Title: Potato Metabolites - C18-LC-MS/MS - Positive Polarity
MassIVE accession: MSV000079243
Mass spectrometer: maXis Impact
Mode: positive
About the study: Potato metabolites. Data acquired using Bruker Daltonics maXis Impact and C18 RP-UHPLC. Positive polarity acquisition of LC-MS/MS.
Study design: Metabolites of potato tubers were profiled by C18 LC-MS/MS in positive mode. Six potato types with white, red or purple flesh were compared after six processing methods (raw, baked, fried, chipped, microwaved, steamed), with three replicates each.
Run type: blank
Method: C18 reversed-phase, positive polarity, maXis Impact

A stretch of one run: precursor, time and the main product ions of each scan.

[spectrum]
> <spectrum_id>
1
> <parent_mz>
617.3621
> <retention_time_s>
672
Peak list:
540.0043(1.00)
261.0356(0.50)
558.0156(0.49)
477.9946(0.37)
289.9603(0.28)
299.2324(0.26)
123.1078(0.25)
213.1562(0.24)
309.9587(0.24)
413.9726(0.24)
110.0304(0.23)
269.9406(0.23)
280.2701(0.23)
333.2385(0.23)
184.0318(0.22)
186.1037(0.22)
144.0665(0.21)
475.9940(0.21)
186.9614(0.20)
241.0115(0.20)
394.9449(0.20)
561.1182(0.20)
209.1085(0.19)
284.8133(0.19)
331.9528(0.19)
416.9606(0.19)
263.2356(0.19)
455.9781(0.19)

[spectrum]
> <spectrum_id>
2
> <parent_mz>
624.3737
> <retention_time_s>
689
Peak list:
622.0286(1.00)
540.0045(0.16)
477.9914(0.08)
558.0175(0.06)
475.9922(0.05)
393.9698(0.04)
415.9693(0.04)
455.9875(0.03)
331.9536(0.03)
413.9770(0.03)
541.0049(0.02)
291.9372(0.02)
125.9916(0.02)

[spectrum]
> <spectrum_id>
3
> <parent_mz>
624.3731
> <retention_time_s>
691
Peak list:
622.0291(1.00)
540.0029(0.16)
477.9878(0.08)
558.0161(0.06)
475.9937(0.05)
541.0004(0.04)
455.9891(0.03)
393.9701(0.03)
415.9723(0.03)
413.9727(0.03)

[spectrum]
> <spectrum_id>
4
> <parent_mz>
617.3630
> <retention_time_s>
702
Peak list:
540.0051(1.00)
261.0379(0.79)
456.0131(0.71)
455.9851(0.66)
162.0775(0.61)
101.0705(0.57)
558.0135(0.55)
477.9856(0.54)
415.9749(0.52)
369.9266(0.48)
475.9980(0.45)
167.0244(0.44)
301.9281(0.43)
243.0438(0.40)
287.9695(0.39)
190.9743(0.38)
365.1048(0.38)
265.9409(0.36)
412.1028(0.36)
127.9665(0.35)
305.1810(0.34)
413.9743(0.34)
181.0633(0.33)
284.8166(0.32)
289.9400(0.32)
248.9596(0.31)
399.1763(0.31)
493.1210(0.31)

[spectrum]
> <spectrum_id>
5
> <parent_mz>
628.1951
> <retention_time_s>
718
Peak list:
355.0705(1.00)
299.0610(0.47)
223.0648(0.47)
285.0105(0.32)
356.0718(0.30)
225.0453(0.26)
357.0670(0.23)
359.0257(0.20)
282.0507(0.19)
266.9999(0.16)
281.0513(0.16)
371.1034(0.15)
224.0652(0.14)
300.0633(0.12)
207.0290(0.10)
286.0070(0.09)
360.0241(0.08)
430.0906(0.08)
373.0996(0.08)
149.0445(0.08)
341.0211(0.08)
429.0900(0.08)
372.1018(0.07)
358.0661(0.07)
297.0795(0.07)
167.0558(0.06)
301.0576(0.06)
343.0139(0.06)

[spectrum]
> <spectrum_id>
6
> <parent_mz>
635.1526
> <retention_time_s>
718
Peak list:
633.1521(1.00)
635.1435(0.50)
226.0561(0.14)
343.0078(0.12)
622.8568(0.11)
434.0966(0.10)
513.4700(0.09)
345.0381(0.09)
614.4297(0.09)
110.0680(0.09)
373.1233(0.09)
283.0579(0.08)
358.0647(0.08)
229.0513(0.08)
285.0552(0.07)
305.1639(0.07)
467.1097(0.07)
294.9010(0.07)
387.3245(0.07)
363.0374(0.07)
227.0635(0.06)
246.8248(0.06)
281.0459(0.06)
308.0990(0.06)
210.9991(0.06)
375.1105(0.04)
448.1265(0.04)

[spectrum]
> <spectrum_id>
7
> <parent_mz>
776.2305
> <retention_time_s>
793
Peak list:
355.0699(1.00)
299.0601(0.45)
281.0515(0.39)
359.0305(0.39)
356.0691(0.32)
223.0638(0.31)
341.0186(0.27)
225.0484(0.25)
267.0000(0.24)
429.0861(0.21)
371.1002(0.21)
430.0900(0.21)
285.0127(0.17)
372.1046(0.15)
297.0838(0.15)
415.0476(0.15)
360.0327(0.14)
357.0677(0.13)
447.1182(0.12)
224.0670(0.12)
149.0419(0.12)
358.0633(0.12)
167.0461(0.12)
300.0597(0.12)
343.0124(0.12)
361.0237(0.11)
301.0526(0.11)
286.0191(0.10)
